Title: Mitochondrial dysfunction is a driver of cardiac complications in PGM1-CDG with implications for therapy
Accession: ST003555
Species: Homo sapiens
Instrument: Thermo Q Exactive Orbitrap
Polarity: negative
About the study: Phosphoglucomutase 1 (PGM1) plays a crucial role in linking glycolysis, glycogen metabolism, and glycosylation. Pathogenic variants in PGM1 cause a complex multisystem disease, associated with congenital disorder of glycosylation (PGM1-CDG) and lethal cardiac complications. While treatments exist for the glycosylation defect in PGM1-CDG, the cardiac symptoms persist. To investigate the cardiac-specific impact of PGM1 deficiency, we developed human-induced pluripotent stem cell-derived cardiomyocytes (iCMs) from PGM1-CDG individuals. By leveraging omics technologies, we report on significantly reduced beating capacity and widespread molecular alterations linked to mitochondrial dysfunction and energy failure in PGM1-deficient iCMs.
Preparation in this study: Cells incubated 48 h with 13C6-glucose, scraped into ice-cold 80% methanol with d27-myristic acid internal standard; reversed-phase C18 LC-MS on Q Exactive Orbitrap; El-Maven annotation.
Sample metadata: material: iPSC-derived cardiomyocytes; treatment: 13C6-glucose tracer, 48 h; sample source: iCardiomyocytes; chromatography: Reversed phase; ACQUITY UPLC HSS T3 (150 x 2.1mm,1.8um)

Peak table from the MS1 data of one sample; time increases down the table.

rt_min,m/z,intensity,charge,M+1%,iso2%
22.31,314.233,5.6e5,-,-,-
22.33,513.428,7.1e5,1,35,-
22.33,529.423,5.6e5,-,-,-
22.34,154.088,3.7e6,1,9,-
22.35,142.087,2.3e6,-,-,-
22.36,226.109,5.9e5,-,-,-
22.38,510.330,5.3e5,1,25,-
22.38,382.257,4.6e5,-,-,-
22.39,353.280,6.6e5,1,24,-
22.40,240.124,3.2e6,-,-,-
22.40,227.177,1.9e6,-,-,-
22.40,168.990,1.3e6,-,-,-
22.41,130.944,1.5e7,-,-,-
22.41,307.112,2.2e6,1,15,-
22.41,201.125,1.4e6,1,14,-
22.41,231.171,9.6e5,1,16,-
22.41,212.979,6.7e5,-,-,-
22.49,274.130,5.9e5,-,-,-
22.50,116.929,1.0e7,-,-,-
22.50,125.061,2.5e6,1,8,-
22.56,100.934,7.4e6,-,-,-
22.57,130.944,1.5e7,-,-,-
22.57,116.929,9.8e6,-,-,-
22.57,141.092,6.3e6,-,-,-
22.57,314.270,1.0e6,-,-,-
22.58,237.161,9.6e5,-,-,-
22.59,808.117,4.7e5,1,31,-
22.60,254.086,8.1e5,-,-,-
22.61,182.082,4.6e5,-,-,-
22.62,213.125,1.1e6,-,-,-
22.63,196.134,1.3e7,-,-,-
22.63,209.166,1.1e7,-,-,-
22.63,116.929,9.7e6,-,-,-
22.63,141.092,6.2e6,-,-,-
22.64,256.119,9.7e5,1,15,-
22.65,130.944,1.5e7,-,-,-
22.65,274.202,2.3e6,-,-,-
22.69,242.176,5.9e5,-,-,-
22.69,270.080,5.2e5,-,-,-
22.70,269.187,4.6e5,-,-,-
22.72,209.166,1.5e7,1,13,1
22.73,218.140,6.8e6,-,-,-
22.74,130.944,1.5e7,-,-,-
22.74,278.176,4.8e5,-,-,-
22.76,130.944,1.4e7,-,-,-
22.76,302.197,6.4e5,-,-,-
22.77,270.244,7.1e6,1,17,-
22.78,224.166,7.3e5,-,-,-
22.79,260.150,6.6e6,1,13,-
22.79,185.130,1.7e6,1,10,-
22.79,209.130,5.2e5,-,-,-
22.81,228.160,9.9e6,1,13,-
22.82,130.944,1.5e7,-,-,-
22.82,284.223,7.5e6,1,17,-
22.82,284.186,3.5e6,1,16,-
22.85,141.092,1.3e7,-,-,-
22.86,183.103,2.5e6,1,12,-
22.89,164.108,7.3e5,-,-,-
22.89,113.061,1.2e6,-,-,-
22.90,278.116,1.0e6,-,-,-
22.90,330.155,6.3e5,-,-,-
22.91,214.145,1.1e7,1,12,-
22.91,242.140,7.3e6,1,13,-
22.91,210.077,2.1e6,-,-,-
22.91,302.160,1.5e6,1,16,-
22.91,153.056,9.6e5,-,-,-
22.92,130.944,1.4e7,-,-,-
22.92,356.207,1.5e6,1,21,-
22.95,130.944,1.5e7,-,-,-
22.97,130.944,1.5e7,-,-,-
22.98,73.030,2.8e6,-,-,-
22.98,99.009,4.5e5,-,-,-
22.99,258.134,2.9e6,-,-,-
22.99,343.259,1.7e6,1,23,-
22.99,365.117,1.1e6,1,22,-
22.99,230.176,6.3e5,-,-,-
22.99,373.083,6.1e5,-,-,-
23.00,307.112,1.4e7,1,17,4
23.00,270.135,2.5e6,1,15,-
23.00,351.101,2.2e6,1,19,-
23.00,229.134,1.0e6,-,-,-
23.01,156.139,9.9e5,-,-,-
23.02,471.272,5.5e5,1,33,-
23.04,229.127,3.0e6,1,6,8
23.04,441.261,5.8e5,1,34,-
23.04,328.049,4.8e5,-,-,-
23.04,288.145,4.7e5,-,-,-
23.05,287.197,7.4e5,-,-,-
23.05,427.318,6.4e5,-,-,-
23.06,156.103,1.4e7,1,8,-
23.06,116.929,1.1e7,-,-,-
23.06,170.119,4.2e6,1,8,-
23.06,455.276,3.7e6,1,25,-
23.06,197.138,2.3e6,-,-,-
23.06,214.136,9.5e5,-,-,-
23.06,214.134,8.1e5,-,-,-
23.06,168.140,7.0e5,-,-,-
23.06,422.302,5.7e5,-,-,-
23.07,294.132,4.5e6,1,14,-
23.07,552.439,3.8e6,1,32,5
23.07,441.297,1.7e6,1,28,-
23.07,447.248,7.8e5,-,-,-
23.07,375.278,6.9e5,-,-,-
23.07,340.304,5.7e5,-,-,-
23.07,457.292,5.0e5,-,-,-
23.07,499.303,4.7e5,-,-,-
23.07,509.324,4.5e5,-,-,-
23.08,425.265,7.4e6,1,25,3
23.08,422.203,2.3e6,1,16,-
23.08,511.340,1.9e6,-,-,-
23.08,566.419,5.3e5,1,39,-
23.09,73.030,1.2e7,-,-,-
23.09,376.135,4.7e5,-,-,-
23.10,385.307,1.1e6,1,24,-
23.10,212.124,9.7e5,-,-,-
23.10,371.255,7.6e5,-,-,-
23.11,399.323,1.1e7,1,23,-
23.11,339.301,2.5e6,-,-,-
23.11,512.343,6.1e5,-,-,-
23.11,464.105,5.7e5,-,-,-
23.12,212.136,6.4e5,-,-,-
23.13,285.254,6.1e5,-,-,-
23.13,192.049,1.6e7,1,12,5
23.13,667.190,2.9e6,1,35,7
23.13,433.017,2.1e6,1,15,-
23.13,546.229,1.3e6,1,32,-
23.13,689.172,6.4e5,-,-,-
23.14,289.101,3.5e6,1,15,-
23.14,285.182,1.0e6,-,-,-
23.14,415.094,9.3e5,-,-,-
23.14,147.030,8.5e5,-,-,-
23.15,212.124,7.4e5,-,-,-
23.15,165.056,4.7e5,-,-,-
23.16,212.125,5.4e5,-,-,-
23.17,127.077,8.2e6,1,7,-
23.20,128.108,1.1e7,-,-,-
23.20,269.088,7.9e6,-,-,-
23.20,238.145,3.7e6,1,14,-
23.21,286.129,5.3e5,-,-,-
23.22,353.280,9.1e6,1,21,-
23.22,220.134,6.8e5,-,-,-
23.23,116.929,1.2e7,-,-,-
23.23,209.106,1.2e6,-,-,-
23.24,353.048,9.8e6,1,20,5
23.24,298.166,1.7e6,1,18,-
23.24,497.324,7.2e5,-,-,-
23.25,439.282,5.4e6,1,26,3
23.25,354.064,7.8e5,-,-,-
23.26,201.113,2.5e6,1,12,-
23.27,566.455,2.4e6,-,-,-
23.27,227.142,1.9e6,1,12,21
23.27,560.245,1.1e6,1,30,-
23.27,423.123,9.4e5,-,-,-
23.27,439.318,7.4e5,1,28,-
23.27,461.263,6.6e5,1,29,-
23.27,386.254,5.7e5,-,-,-
23.27,471.308,4.8e5,-,-,-
23.27,582.226,4.7e5,-,-,-
23.27,401.266,4.4e5,-,-,-
23.28,385.270,2.3e6,1,23,-
23.28,469.292,2.0e6,1,23,-
23.28,455.313,1.9e6,-,-,-
23.28,475.279,1.9e6,-,-,-
23.28,322.132,1.1e6,-,-,-
23.28,465.298,7.7e5,-,-,-
23.28,513.319,5.4e5,-,-,-
23.29,97.030,4.6e5,-,-,-
23.30,308.147,7.2e6,1,15,-
23.30,436.219,3.9e6,1,20,7
23.30,567.458,9.2e5,-,-,-
23.30,580.434,8.7e5,-,-,-
23.30,326.070,4.4e5,-,-,-
23.31,226.139,3.8e6,-,-,-
23.31,476.283,4.9e5,-,-,-
23.32,328.249,1.1e6,1,19,-
23.32,282.134,1.0e6,-,-,-
23.32,507.345,5.4e5,-,-,-
23.33,481.292,2.0e6,1,29,-
23.33,244.119,7.1e5,-,-,-
23.33,300.145,6.0e5,-,-,-
23.33,388.270,4.6e5,-,-,-
23.34,270.244,6.2e6,1,17,-
23.34,525.355,2.3e6,-,-,-
23.35,437.223,5.2e5,-,-,-
23.35,226.152,2.1e6,-,-,-
23.35,210.114,7.4e5,-,-,-
23.36,226.156,6.2e5,-,-,-
23.37,226.139,2.4e6,-,-,-
23.37,390.150,6.7e5,-,-,-
23.38,222.150,2.3e6,1,16,-
23.38,192.139,8.9e5,-,-,-
23.38,526.359,6.8e5,-,-,-
23.38,438.286,6.1e5,-,-,-
23.38,527.407,5.5e5,1,37,-
23.39,226.140,2.0e6,-,-,-
23.39,180.103,7.2e5,-,-,-
23.39,224.093,4.9e5,-,-,-
23.41,271.155,2.3e6,1,15,-
23.41,313.213,2.0e6,1,19,-
23.43,226.154,6.8e5,-,-,-
